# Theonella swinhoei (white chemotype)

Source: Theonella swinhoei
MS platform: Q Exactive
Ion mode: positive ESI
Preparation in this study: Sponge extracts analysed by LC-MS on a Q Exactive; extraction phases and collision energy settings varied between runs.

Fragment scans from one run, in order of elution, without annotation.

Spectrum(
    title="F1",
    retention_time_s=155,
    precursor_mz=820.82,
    mass_to_charge=np.array([122.9243, 158.9642, 174.9379, 226.9508, 242.9247, 244.9247, 258.8995, 362.9242, 378.8990, 394.8744, 430.9117, 446.8877, 462.8604, 498.9011, 514.8752, 566.8907, 582.8611, 634.8720, 650.8484, 702.8579, 718.8318, 770.8464]),
    intensity=np.array([15, 8, 18, 47, 100, 8, 34, 34, 44, 9, 43, 53, 8, 21, 33, 32, 26, 31, 21, 29, 33, 20])
)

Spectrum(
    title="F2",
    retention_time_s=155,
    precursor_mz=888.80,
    mass_to_charge=np.array([122.9242, 226.9509, 242.9246, 258.8990, 362.9252, 378.8997, 394.8725, 430.9127, 446.8866, 462.8608, 498.9000, 514.8746, 566.8884, 582.8603, 634.8751, 650.8378, 702.8589, 718.8320, 770.8472, 786.8242, 838.8385, 854.8092]),
    intensity=np.array([10, 56, 100, 33, 39, 53, 11, 63, 50, 21, 27, 13, 41, 12, 36, 21, 34, 30, 38, 25, 23, 24])
)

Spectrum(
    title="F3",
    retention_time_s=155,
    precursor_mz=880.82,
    mass_to_charge=np.array([158.9639, 174.9374, 226.9505, 242.9247, 243.9275, 310.9135, 339.2614, 362.9251, 378.8999, 430.9129, 446.8862, 498.9027, 514.8740, 566.8864, 582.8639, 629.8817, 634.8749, 702.8638, 703.8688, 718.8385, 770.8510, 838.8317]),
    intensity=np.array([34, 14, 98, 100, 7, 9, 7, 53, 31, 100, 44, 45, 16, 66, 11, 8, 43, 56, 8, 30, 47, 44])
)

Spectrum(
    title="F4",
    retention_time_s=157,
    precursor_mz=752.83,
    mass_to_charge=np.array([106.9510, 122.9239, 158.9640, 174.9380, 226.9510, 242.9248, 244.9250, 258.8983, 310.9116, 362.9252, 378.8992, 394.8746, 430.9123, 446.8866, 498.9001, 514.8743, 566.8876, 582.8652, 634.8748, 650.8428, 702.8597, 718.8344]),
    intensity=np.array([13, 20, 11, 17, 44, 100, 7, 21, 12, 32, 37, 9, 50, 52, 14, 19, 24, 16, 12, 8, 10, 9])
)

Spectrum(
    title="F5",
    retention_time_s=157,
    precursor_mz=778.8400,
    mass_to_charge=np.array([158.9638, 174.9377, 226.9508, 226.9715, 242.9024, 242.9252, 244.9242, 294.9374, 310.9115, 362.9256, 378.8981, 430.9127, 431.9171, 446.8849, 498.9024, 514.8741, 566.8904, 582.8610, 634.8775, 698.0990, 702.8557, 770.8499]),
    intensity=np.array([21, 16, 100, 5, 4, 73, 3, 5, 5, 49, 26, 90, 12, 43, 30, 15, 42, 13, 21, 4, 28, 6])
)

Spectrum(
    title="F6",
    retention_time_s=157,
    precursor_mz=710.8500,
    mass_to_charge=np.array([106.9506, 158.9637, 174.9383, 226.9510, 242.9247, 244.9229, 310.9116, 362.9258, 378.8985, 430.9126, 446.8882, 498.9014, 514.8743, 566.8881, 582.8616, 634.8770, 702.8597]),
    intensity=np.array([13, 22, 19, 100, 79, 8, 11, 54, 31, 73, 28, 27, 8, 25, 4, 15, 11])
)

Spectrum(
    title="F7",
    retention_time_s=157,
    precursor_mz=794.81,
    mass_to_charge=np.array([122.9245, 174.9381, 190.9111, 226.9512, 242.9250, 258.8993, 310.9133, 362.9270, 378.8996, 394.8727, 430.9132, 446.8868, 462.8621, 498.9015, 514.8745, 566.8862, 582.8625, 650.8530, 702.8608, 718.8361, 778.9026, 786.8339]),
    intensity=np.array([43, 9, 21, 31, 100, 62, 11, 10, 54, 12, 40, 77, 23, 20, 33, 27, 37, 37, 27, 21, 7, 9])
)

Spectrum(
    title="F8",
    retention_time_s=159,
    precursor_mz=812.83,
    mass_to_charge=np.array([122.9241, 158.9640, 174.9380, 226.9507, 242.9248, 258.8997, 362.9250, 378.9003, 394.8728, 430.9131, 431.0355, 446.8868, 462.8587, 498.8986, 514.8732, 566.8878, 582.8604, 634.8777, 650.8486, 702.8626, 718.8303, 770.8522]),
    intensity=np.array([7, 12, 11, 92, 100, 10, 54, 34, 8, 83, 7, 35, 7, 34, 8, 54, 22, 37, 10, 32, 11, 18])
)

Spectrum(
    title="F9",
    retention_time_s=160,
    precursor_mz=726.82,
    mass_to_charge=np.array([106.9507, 122.9244, 174.9379, 190.9115, 226.9508, 242.9247, 258.8986, 260.8976, 274.8735, 310.9135, 362.9242, 378.8996, 394.8732, 430.9126, 446.8867, 462.8608, 498.8990, 514.8752, 530.8486, 566.8915, 582.8587, 650.8461]),
    intensity=np.array([14, 48, 14, 11, 32, 100, 45, 6, 6, 6, 22, 48, 17, 33, 51, 17, 16, 19, 5, 10, 20, 12])
)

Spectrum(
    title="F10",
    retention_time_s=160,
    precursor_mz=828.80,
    mass_to_charge=np.array([122.9243, 174.9378, 226.9512, 242.9246, 258.8986, 362.9254, 378.8983, 394.8743, 430.9135, 446.8871, 462.8602, 498.8959, 514.8752, 566.8818, 582.8606, 634.8773, 650.8496, 666.8209, 702.8569, 718.8338, 719.8388, 786.8221]),
    intensity=np.array([36, 9, 33, 100, 40, 9, 43, 20, 30, 46, 26, 9, 22, 9, 34, 19, 26, 8, 17, 28, 10, 19])
)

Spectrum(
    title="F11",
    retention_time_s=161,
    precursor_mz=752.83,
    mass_to_charge=np.array([106.9510, 122.9244, 174.9379, 226.9509, 242.9247, 244.9230, 258.8987, 260.8972, 274.8723, 326.8872, 362.9270, 378.8996, 394.8727, 430.9131, 446.8850, 462.8594, 498.8994, 514.8731, 566.8887, 582.8583, 634.8698, 702.8568]),
    intensity=np.array([15, 37, 18, 40, 100, 8, 85, 23, 18, 17, 26, 47, 32, 37, 37, 16, 22, 15, 22, 13, 14, 18])
)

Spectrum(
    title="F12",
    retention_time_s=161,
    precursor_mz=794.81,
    mass_to_charge=np.array([122.9246, 174.9386, 226.9516, 242.9243, 258.8988, 362.9248, 378.8987, 394.8738, 430.9126, 446.8879, 462.8611, 498.9007, 514.8724, 530.8467, 566.8849, 582.8634, 634.8719, 650.8442, 702.8625, 718.8393, 747.4222, 786.8292]),
    intensity=np.array([60, 13, 44, 100, 62, 17, 62, 33, 29, 77, 17, 10, 32, 12, 31, 34, 16, 14, 9, 30, 9, 15])
)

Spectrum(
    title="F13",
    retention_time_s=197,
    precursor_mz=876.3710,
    mass_to_charge=np.array([256.2920, 284.9130, 410.2852, 526.2198, 553.8449, 859.8600, 867.3671, 867.8675, 868.3673, 876.3718]),
    intensity=np.array([22, 22, 25, 28, 30, 45, 95, 100, 44, 48])
)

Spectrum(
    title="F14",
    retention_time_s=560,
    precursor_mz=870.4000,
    mass_to_charge=np.array([129.9610, 144.9322, 161.9881, 167.9154, 286.9716, 310.7713, 410.2874, 470.0889, 529.0793, 644.3676, 671.0558, 730.3925, 850.4055, 851.3819, 852.3801, 853.4009, 860.3598, 860.8668, 868.4149, 868.8685, 870.3917]),
    intensity=np.array([3, 3, 3, 3, 5, 4, 7, 5, 5, 5, 6, 6, 22, 61, 23, 8, 19, 10, 60, 7, 100])
)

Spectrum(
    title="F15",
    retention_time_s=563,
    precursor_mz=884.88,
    mass_to_charge=np.array([410.2882, 665.4092, 801.3965, 802.4050, 819.4061, 820.4088, 833.3711, 833.8793, 834.8747, 842.3746, 842.8589, 865.3972, 865.8681, 866.3991, 867.3795, 868.3742, 874.3734, 874.8726, 875.3739, 875.8826, 876.3724, 884.8867]),
    intensity=np.array([10, 10, 33, 13, 76, 45, 28, 10, 10, 12, 13, 87, 29, 68, 68, 36, 100, 73, 56, 34, 16, 16])
)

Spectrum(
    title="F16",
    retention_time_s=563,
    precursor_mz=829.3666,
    mass_to_charge=np.array([157.1569, 160.1086, 162.9999, 304.2321, 355.3032, 357.1118, 410.2851, 470.2514, 666.3701, 813.3655, 820.3677, 820.8684, 821.3759, 821.8674, 822.3660, 827.3873, 829.3553]),
    intensity=np.array([8, 7, 8, 10, 11, 12, 15, 13, 14, 20, 89, 83, 100, 84, 71, 21, 96])
)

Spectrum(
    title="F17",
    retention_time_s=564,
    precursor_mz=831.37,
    mass_to_charge=np.array([208.1762, 259.2628, 339.1708, 501.7914, 577.4898, 653.3190, 671.3074, 813.3606, 815.4124, 820.3707, 820.8627, 821.3724, 821.8748, 822.3714, 822.8693, 823.3608, 829.3779]),
    intensity=np.array([10, 11, 11, 13, 13, 12, 13, 19, 56, 20, 65, 100, 61, 89, 59, 20, 49])
)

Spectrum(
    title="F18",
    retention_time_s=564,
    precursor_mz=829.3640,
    mass_to_charge=np.array([131.1207, 132.9544, 181.7812, 190.0592, 231.1610, 279.1822, 327.3698, 453.0051, 748.2791, 813.3583, 813.8796, 815.4127, 820.3622, 820.8694, 821.3809, 821.8839, 822.3766, 822.8627, 823.3619, 829.3559]),
    intensity=np.array([10, 8, 10, 10, 11, 13, 13, 15, 16, 33, 19, 56, 64, 60, 89, 100, 78, 86, 19, 20])
)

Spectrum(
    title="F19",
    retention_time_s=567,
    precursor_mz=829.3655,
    mass_to_charge=np.array([126.1130, 152.9079, 377.9528, 434.2359, 583.9296, 672.7612, 740.5766, 813.8520, 814.3762, 815.4039, 816.4075, 820.3623, 820.8634, 821.3638, 821.8797, 822.3675, 822.8681, 823.3516, 829.3738]),
    intensity=np.array([7, 8, 10, 13, 14, 11, 14, 15, 15, 24, 16, 45, 68, 77, 69, 100, 51, 44, 20])
)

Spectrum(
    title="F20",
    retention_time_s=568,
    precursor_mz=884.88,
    mass_to_charge=np.array([410.2900, 460.2870, 801.4017, 802.3959, 819.4055, 820.4154, 821.3967, 833.3658, 834.3655, 842.3712, 842.8772, 865.3894, 865.8634, 866.3976, 867.3730, 868.3792, 874.3789, 874.8737, 875.3819, 875.8684, 876.3704, 884.8759]),
    intensity=np.array([10, 7, 38, 12, 56, 43, 11, 11, 10, 9, 10, 100, 13, 66, 46, 8, 34, 48, 53, 14, 11, 23])
)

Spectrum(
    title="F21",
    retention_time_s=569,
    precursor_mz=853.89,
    mass_to_charge=np.array([833.4246, 834.4274, 834.8766, 835.4109, 835.8746, 836.4052, 837.3914, 843.3833, 843.8868, 844.3823, 844.8751, 845.3750, 845.8666, 851.4370, 853.8789]),
    intensity=np.array([12, 100, 20, 55, 8, 20, 9, 26, 27, 30, 14, 10, 4, 29, 9])
)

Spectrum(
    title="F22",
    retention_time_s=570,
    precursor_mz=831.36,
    mass_to_charge=np.array([444.4513, 687.3458, 779.8538, 813.4122, 813.8557, 815.4112, 820.3627, 820.8703, 821.3627, 821.8766, 822.3740, 822.8739, 823.8668, 829.3696]),
    intensity=np.array([15, 17, 14, 16, 20, 79, 24, 68, 100, 66, 68, 57, 21, 23])
)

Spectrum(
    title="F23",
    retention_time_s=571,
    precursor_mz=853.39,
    mass_to_charge=np.array([833.4260, 834.4280, 834.8741, 835.4081, 836.3998, 843.3824, 843.8831, 844.3797, 844.8792, 845.3784, 851.4365]),
    intensity=np.array([35, 35, 5, 18, 6, 11, 12, 9, 5, 4, 100])
)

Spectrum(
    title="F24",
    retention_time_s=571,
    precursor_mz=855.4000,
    mass_to_charge=np.array([835.4159, 835.8803, 836.3924, 837.3879, 838.3873, 839.4095, 844.3798, 844.8832, 845.3743, 845.8791, 846.8636, 853.4327, 853.8870, 855.3981]),
    intensity=np.array([39, 9, 30, 18, 3, 8, 21, 27, 17, 9, 4, 100, 13, 49])
)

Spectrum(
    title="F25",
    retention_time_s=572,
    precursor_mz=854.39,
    mass_to_charge=np.array([834.4293, 834.8773, 835.4160, 835.8726, 836.4014, 837.4042, 843.3799, 843.8840, 844.3851, 844.8789, 845.3752, 845.8824, 852.4379, 852.8854]),
    intensity=np.array([36, 13, 29, 6, 11, 5, 10, 24, 17, 10, 5, 4, 100, 11])
)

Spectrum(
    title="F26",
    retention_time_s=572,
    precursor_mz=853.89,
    mass_to_charge=np.array([345.2975, 417.0019, 452.1986, 600.7755, 833.4323, 834.4263, 834.8815, 835.4017, 835.8807, 836.3981, 837.3827, 843.3808, 843.8875, 844.3774, 844.8773, 845.8759, 851.4404]),
    intensity=np.array([3, 3, 3, 4, 14, 100, 15, 74, 7, 23, 5, 38, 41, 41, 29, 4, 28])
)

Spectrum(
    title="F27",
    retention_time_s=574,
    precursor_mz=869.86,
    mass_to_charge=np.array([585.0228, 774.2029, 778.7584, 804.3889, 849.4009, 849.8795, 850.4033, 851.3941, 851.8592, 852.3812, 853.3977, 853.8531, 858.8725, 859.3751, 859.8667, 860.3632, 860.8646, 861.3648, 867.4174]),
    intensity=np.array([3, 4, 3, 5, 14, 3, 100, 83, 6, 30, 13, 4, 15, 23, 13, 19, 15, 6, 32])
)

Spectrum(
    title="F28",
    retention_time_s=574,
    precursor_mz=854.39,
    mass_to_charge=np.array([834.4278, 834.8764, 835.4086, 835.8723, 836.4085, 837.3904, 843.3804, 843.8843, 844.3794, 844.8792, 845.3808, 845.8813, 852.4380, 852.8832]),
    intensity=np.array([36, 13, 31, 5, 12, 7, 12, 20, 16, 13, 5, 4, 100, 12])
)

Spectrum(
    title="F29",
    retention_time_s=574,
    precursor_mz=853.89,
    mass_to_charge=np.array([833.4235, 834.4282, 834.8791, 835.4085, 835.8765, 836.3986, 837.3787, 842.8851, 843.3821, 843.8858, 844.3832, 844.8802, 845.3788, 845.8716, 851.4393]),
    intensity=np.array([12, 100, 17, 59, 10, 18, 9, 4, 39, 41, 33, 22, 12, 6, 29])
)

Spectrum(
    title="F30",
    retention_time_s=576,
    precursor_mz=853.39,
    mass_to_charge=np.array([833.4268, 834.4276, 834.8779, 835.4034, 835.8755, 836.3932, 843.3825, 843.8849, 844.3831, 844.8793, 851.4365]),
    intensity=np.array([36, 38, 7, 17, 5, 5, 16, 14, 10, 5, 100])
)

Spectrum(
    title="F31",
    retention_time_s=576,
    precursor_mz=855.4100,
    mass_to_charge=np.array([835.3994, 835.8775, 836.3953, 836.8633, 837.3764, 839.4165, 844.3806, 844.8781, 845.3693, 845.8700, 853.4286, 853.8906, 855.4038]),
    intensity=np.array([42, 12, 33, 4, 14, 4, 29, 24, 16, 9, 100, 12, 41])
)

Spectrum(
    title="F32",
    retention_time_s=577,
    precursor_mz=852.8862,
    mass_to_charge=np.array([833.4269, 834.4287, 834.8712, 835.4056, 835.8741, 836.3924, 841.8859, 842.3846, 842.8780, 843.3823, 843.8835, 844.3837, 844.8824, 845.3770, 850.4564, 852.8857]),
    intensity=np.array([100, 63, 11, 26, 5, 7, 4, 7, 6, 26, 23, 17, 10, 5, 8, 15])
)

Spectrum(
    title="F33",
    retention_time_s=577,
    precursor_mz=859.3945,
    mass_to_charge=np.array([819.3636, 819.8596, 841.3864, 841.8844, 842.3837, 842.8828, 843.3651, 843.8826, 849.3799, 849.8892, 850.3909, 850.8920, 851.3880, 851.8865, 852.3734, 852.8755, 859.3922]),
    intensity=np.array([4, 3, 47, 52, 35, 21, 11, 6, 14, 9, 97, 100, 83, 51, 23, 16, 65])
)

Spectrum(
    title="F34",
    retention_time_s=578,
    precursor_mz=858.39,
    mass_to_charge=np.array([841.3853, 841.8862, 842.3852, 842.8856, 849.3839, 849.8880, 850.3903, 850.8917, 851.3871, 851.8742, 856.4016, 858.3839]),
    intensity=np.array([48, 37, 29, 4, 14, 14, 100, 79, 51, 12, 6, 18])
)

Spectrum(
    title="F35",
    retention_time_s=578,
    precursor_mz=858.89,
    mass_to_charge=np.array([819.3604, 841.3870, 841.8887, 842.3845, 842.8887, 848.8826, 849.3893, 849.8953, 850.3896, 850.8915, 851.3886, 851.8859, 852.3787, 858.8865]),
    intensity=np.array([5, 44, 36, 28, 9, 4, 12, 9, 100, 80, 70, 27, 6, 13])
)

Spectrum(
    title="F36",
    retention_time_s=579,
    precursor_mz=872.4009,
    mass_to_charge=np.array([145.9849, 185.2355, 332.9308, 452.9379, 469.4218, 584.5555, 811.1433, 833.3752, 842.3726, 852.3887, 853.4171, 855.4060, 856.3869, 863.3960, 863.8954, 864.4021, 864.8947, 865.3718, 865.8755, 870.3995, 870.8774, 872.3961]),
    intensity=np.array([4, 5, 7, 8, 7, 7, 8, 26, 11, 9, 10, 16, 9, 74, 67, 50, 47, 100, 26, 52, 9, 79])
)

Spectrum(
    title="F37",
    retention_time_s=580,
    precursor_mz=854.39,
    mass_to_charge=np.array([834.4308, 834.8781, 835.4121, 835.8759, 836.3983, 837.3957, 843.3818, 843.8849, 844.3840, 844.8832, 845.3715, 845.8655, 852.4404, 852.8857]),
    intensity=np.array([35, 11, 31, 7, 12, 5, 15, 22, 19, 12, 6, 3, 100, 16])
)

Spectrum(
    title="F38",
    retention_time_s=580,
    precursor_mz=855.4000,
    mass_to_charge=np.array([835.4104, 835.8754, 836.4011, 837.3954, 839.4135, 844.3797, 844.8802, 845.3795, 853.4333, 853.8824, 855.3954]),
    intensity=np.array([38, 14, 21, 13, 3, 22, 24, 13, 100, 12, 34])
)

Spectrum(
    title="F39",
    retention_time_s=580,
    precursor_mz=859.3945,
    mass_to_charge=np.array([820.3600, 828.3571, 841.3847, 841.8884, 842.3855, 842.8847, 843.3608, 843.8726, 845.4653, 850.3885, 850.8927, 851.3880, 851.8844, 852.3760, 852.8725, 853.3630, 854.3782, 859.3924]),
    intensity=np.array([5, 4, 39, 53, 59, 25, 17, 13, 22, 62, 98, 100, 71, 41, 27, 11, 3, 36])
)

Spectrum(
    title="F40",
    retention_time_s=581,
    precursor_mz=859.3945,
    mass_to_charge=np.array([819.8574, 841.3859, 841.8871, 842.3852, 842.8842, 843.3677, 843.8718, 849.3889, 849.8878, 850.3903, 850.8925, 851.3879, 851.8876, 852.3782, 852.8721, 859.3928]),
    intensity=np.array([8, 47, 39, 37, 26, 15, 6, 13, 13, 100, 100, 80, 45, 29, 15, 68])
)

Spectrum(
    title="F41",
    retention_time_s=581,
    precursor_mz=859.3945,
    mass_to_charge=np.array([841.3874, 841.8875, 842.3871, 842.8869, 843.3680, 843.8788, 849.3944, 849.8790, 850.3911, 850.8917, 851.3884, 851.8830, 852.3755, 852.8751, 853.3781, 859.3945]),
    intensity=np.array([50, 53, 31, 23, 15, 6, 8, 11, 100, 93, 86, 50, 28, 12, 6, 54])
)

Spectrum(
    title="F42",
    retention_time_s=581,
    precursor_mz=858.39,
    mass_to_charge=np.array([828.3564, 841.3866, 841.8887, 842.3840, 842.8754, 848.3943, 848.8958, 849.3891, 849.8842, 850.3906, 850.8921, 851.3862, 851.8805, 856.4101, 858.3839]),
    intensity=np.array([3, 40, 45, 24, 4, 4, 4, 14, 16, 100, 99, 63, 11, 4, 19])
)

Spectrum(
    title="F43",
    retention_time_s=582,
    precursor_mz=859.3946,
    mass_to_charge=np.array([828.8526, 841.3875, 841.8857, 842.3858, 842.8836, 843.3619, 843.8706, 844.3668, 845.4638, 850.3870, 850.8928, 851.3873, 851.8867, 852.3795, 852.8796, 853.3732, 853.8551, 859.3917]),
    intensity=np.array([7, 26, 51, 43, 36, 17, 9, 10, 30, 59, 100, 91, 63, 43, 25, 15, 4, 35])
)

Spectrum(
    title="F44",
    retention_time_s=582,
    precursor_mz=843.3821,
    mass_to_charge=np.array([827.3698, 827.8752, 828.3755, 833.8808, 834.3788, 834.8797, 835.3789, 835.7247, 835.8771, 836.3752, 836.8763, 837.3771, 843.3730]),
    intensity=np.array([44, 27, 8, 7, 92, 83, 79, 3, 39, 100, 65, 19, 75])
)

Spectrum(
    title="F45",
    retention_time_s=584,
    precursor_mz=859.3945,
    mass_to_charge=np.array([840.3879, 841.3859, 841.8864, 842.3836, 842.8874, 843.3709, 848.3984, 848.8892, 849.3890, 849.8879, 850.3911, 850.8916, 851.3891, 851.8851, 852.3768, 852.8772, 857.4035, 859.3939]),
    intensity=np.array([4, 52, 48, 34, 20, 12, 6, 9, 17, 13, 100, 92, 77, 44, 24, 5, 6, 66])
)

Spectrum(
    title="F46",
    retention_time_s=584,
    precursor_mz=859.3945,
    mass_to_charge=np.array([819.8698, 828.3698, 841.3859, 841.8878, 842.3848, 842.8829, 843.3674, 843.8768, 848.9006, 849.3857, 849.8884, 850.3896, 850.8932, 851.3900, 851.8858, 852.3839, 852.8752, 859.3936]),
    intensity=np.array([4, 4, 46, 46, 38, 22, 8, 5, 5, 14, 16, 100, 90, 71, 39, 26, 11, 50])
)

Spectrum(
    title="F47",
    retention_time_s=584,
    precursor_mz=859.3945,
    mass_to_charge=np.array([819.3693, 841.3862, 841.8875, 842.3868, 842.8831, 843.3694, 843.8776, 849.3913, 849.8877, 850.3899, 850.8920, 851.3883, 851.8845, 852.3777, 852.8652, 853.3657, 859.3927]),
    intensity=np.array([4, 57, 49, 43, 25, 16, 5, 9, 14, 93, 100, 79, 41, 29, 17, 8, 55])
)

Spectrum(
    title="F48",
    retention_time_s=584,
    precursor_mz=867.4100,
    mass_to_charge=np.array([801.3981, 802.4033, 803.3914, 826.8680, 847.4427, 848.4310, 848.8937, 849.4015, 849.8871, 850.4059, 851.3962, 856.8967, 857.3976, 857.8992, 858.3906, 858.8914, 859.3790, 859.8788, 860.3638, 865.4480, 865.8952, 867.4113]),
    intensity=np.array([5, 4, 2, 2, 7, 11, 8, 36, 4, 17, 8, 3, 16, 15, 12, 10, 8, 3, 3, 24, 4, 100])
)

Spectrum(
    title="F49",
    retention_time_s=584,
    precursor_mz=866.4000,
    mass_to_charge=np.array([801.3973, 802.4036, 803.4050, 826.8678, 835.3794, 847.4426, 848.4208, 848.8960, 849.4014, 849.8931, 850.4052, 856.3934, 856.8932, 857.3972, 857.8992, 858.3907, 858.8883, 859.3718, 864.4459]),
    intensity=np.array([28, 14, 4, 5, 4, 47, 37, 21, 100, 7, 33, 14, 16, 55, 57, 40, 25, 11, 23])
)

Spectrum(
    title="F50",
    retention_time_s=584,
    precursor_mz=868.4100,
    mass_to_charge=np.array([802.4106, 803.3940, 835.8662, 848.4030, 848.8920, 849.4014, 849.9001, 850.4031, 850.8773, 851.3937, 852.4032, 857.3956, 857.9009, 858.3916, 858.8909, 859.3779, 859.8786, 860.3688, 860.8627, 866.4336, 866.9065, 868.4130]),
    intensity=np.array([6, 4, 3, 12, 13, 69, 8, 38, 3, 26, 8, 16, 27, 27, 18, 18, 11, 9, 5, 30, 22, 100])
)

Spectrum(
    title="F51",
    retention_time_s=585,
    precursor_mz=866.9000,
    mass_to_charge=np.array([801.3967, 802.3997, 803.3843, 826.3649, 826.8645, 847.4413, 848.4189, 848.8935, 849.4010, 849.8860, 850.4042, 851.4108, 856.3974, 856.9004, 857.3978, 857.8990, 858.3945, 858.8917, 859.3752, 859.8714, 866.9037]),
    intensity=np.array([21, 12, 7, 4, 4, 35, 36, 24, 100, 9, 42, 6, 9, 9, 61, 55, 34, 21, 19, 9, 34])
)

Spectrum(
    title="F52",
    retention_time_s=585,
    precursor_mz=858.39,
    mass_to_charge=np.array([841.3870, 841.8875, 842.3869, 842.8758, 848.3926, 848.8953, 849.3898, 849.8907, 850.3901, 850.8915, 851.3888, 851.8903, 856.3972, 858.3874]),
    intensity=np.array([44, 38, 24, 3, 18, 16, 19, 16, 100, 84, 47, 10, 3, 26])
)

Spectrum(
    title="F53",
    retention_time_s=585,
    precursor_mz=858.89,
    mass_to_charge=np.array([839.3958, 841.3859, 841.8878, 842.3859, 842.8836, 848.3917, 848.8970, 849.3884, 849.8870, 850.3894, 850.8915, 851.3884, 851.8831, 852.3730, 858.8862]),
    intensity=np.array([3, 50, 36, 33, 13, 13, 14, 20, 20, 100, 76, 73, 28, 8, 15])
)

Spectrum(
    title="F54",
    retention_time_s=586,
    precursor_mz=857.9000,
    mass_to_charge=np.array([841.3857, 841.8872, 842.3834, 848.3926, 848.8958, 849.3859, 849.8872, 850.3897, 850.8917, 851.3880, 856.3978, 857.8967]),
    intensity=np.array([44, 29, 6, 21, 21, 21, 19, 100, 65, 18, 7, 28])
)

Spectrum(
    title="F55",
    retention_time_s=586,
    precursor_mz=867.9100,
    mass_to_charge=np.array([802.4035, 826.8669, 848.4090, 848.8945, 849.4005, 849.8932, 850.4016, 850.8640, 851.3961, 856.8937, 857.3963, 857.8976, 858.3945, 858.8898, 859.3789, 859.8780, 860.3711, 860.8611, 865.4437, 865.8930]),
    intensity=np.array([10, 4, 34, 19, 100, 15, 51, 4, 29, 6, 55, 55, 51, 27, 18, 13, 14, 7, 5, 6])
)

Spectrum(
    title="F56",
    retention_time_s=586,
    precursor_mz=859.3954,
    mass_to_charge=np.array([819.3571, 828.8706, 841.3878, 841.8871, 842.3855, 842.8860, 843.3880, 843.8771, 845.4626, 850.3919, 850.8917, 851.3885, 851.8864, 852.3781, 852.8743, 853.3678, 853.8650, 859.3918]),
    intensity=np.array([6, 4, 31, 48, 53, 24, 16, 10, 25, 53, 100, 90, 55, 26, 20, 14, 4, 28])
)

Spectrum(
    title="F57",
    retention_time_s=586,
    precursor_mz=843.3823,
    mass_to_charge=np.array([827.3710, 827.8705, 833.8789, 834.3784, 834.8796, 835.3778, 835.8770, 836.3759, 836.8744, 841.3909, 843.3740]),
    intensity=np.array([35, 11, 5, 88, 100, 83, 53, 74, 26, 5, 91])
)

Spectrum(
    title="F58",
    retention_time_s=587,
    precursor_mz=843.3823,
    mass_to_charge=np.array([827.3700, 827.8718, 828.3709, 833.8803, 834.3774, 834.8796, 835.3768, 835.8770, 836.3751, 836.8764, 837.3738, 837.8755, 843.3738]),
    intensity=np.array([39, 40, 23, 3, 77, 90, 74, 43, 100, 68, 41, 3, 80])
)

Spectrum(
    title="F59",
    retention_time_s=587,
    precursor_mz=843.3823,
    mass_to_charge=np.array([826.3709, 827.3687, 827.8721, 828.3736, 828.8680, 834.3781, 834.8805, 835.3769, 835.8779, 836.3755, 836.8757, 837.3774, 837.8732, 843.3756]),
    intensity=np.array([3, 56, 42, 24, 12, 89, 82, 90, 53, 100, 85, 60, 24, 74])
)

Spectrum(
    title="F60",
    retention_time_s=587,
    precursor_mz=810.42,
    mass_to_charge=np.array([559.4104, 610.8189, 730.4130, 731.4123, 790.3978, 791.4022, 792.4067, 808.4092, 810.4161]),
    intensity=np.array([3, 3, 12, 4, 37, 25, 7, 100, 36])
)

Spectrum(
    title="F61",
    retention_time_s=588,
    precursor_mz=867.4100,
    mass_to_charge=np.array([801.3998, 802.3998, 803.3856, 826.3647, 847.4391, 848.4095, 848.8943, 849.4006, 849.8942, 850.4042, 851.3940, 856.3851, 856.8893, 857.3972, 857.8999, 858.3942, 858.8944, 859.3852, 859.8713, 865.4468, 865.8996, 867.4102]),
    intensity=np.array([4, 5, 2, 2, 6, 12, 12, 36, 5, 17, 8, 2, 4, 22, 22, 18, 10, 7, 4, 20, 4, 100])
)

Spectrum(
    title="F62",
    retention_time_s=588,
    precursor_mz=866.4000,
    mass_to_charge=np.array([801.3972, 802.4003, 803.3882, 826.3790, 826.8712, 835.8753, 846.4713, 847.4422, 848.4048, 848.8956, 849.4014, 849.8936, 850.4001, 856.3922, 856.8937, 857.3964, 857.8995, 858.3950, 858.8918, 859.3768, 864.4599]),
    intensity=np.array([29, 12, 6, 4, 4, 4, 5, 46, 45, 28, 100, 11, 27, 14, 17, 66, 67, 49, 29, 14, 17])
)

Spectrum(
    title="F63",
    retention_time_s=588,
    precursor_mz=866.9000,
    mass_to_charge=np.array([801.4001, 802.4019, 803.3891, 826.3692, 826.8582, 847.4433, 848.4069, 848.8951, 849.4011, 849.8975, 850.4031, 851.3942, 856.3909, 856.8961, 857.3979, 857.8989, 858.3953, 858.8870, 859.3782, 859.8787, 860.3691, 866.9033]),
    intensity=np.array([21, 15, 6, 5, 4, 35, 39, 37, 100, 11, 46, 6, 12, 15, 67, 70, 53, 34, 24, 11, 4, 38])
)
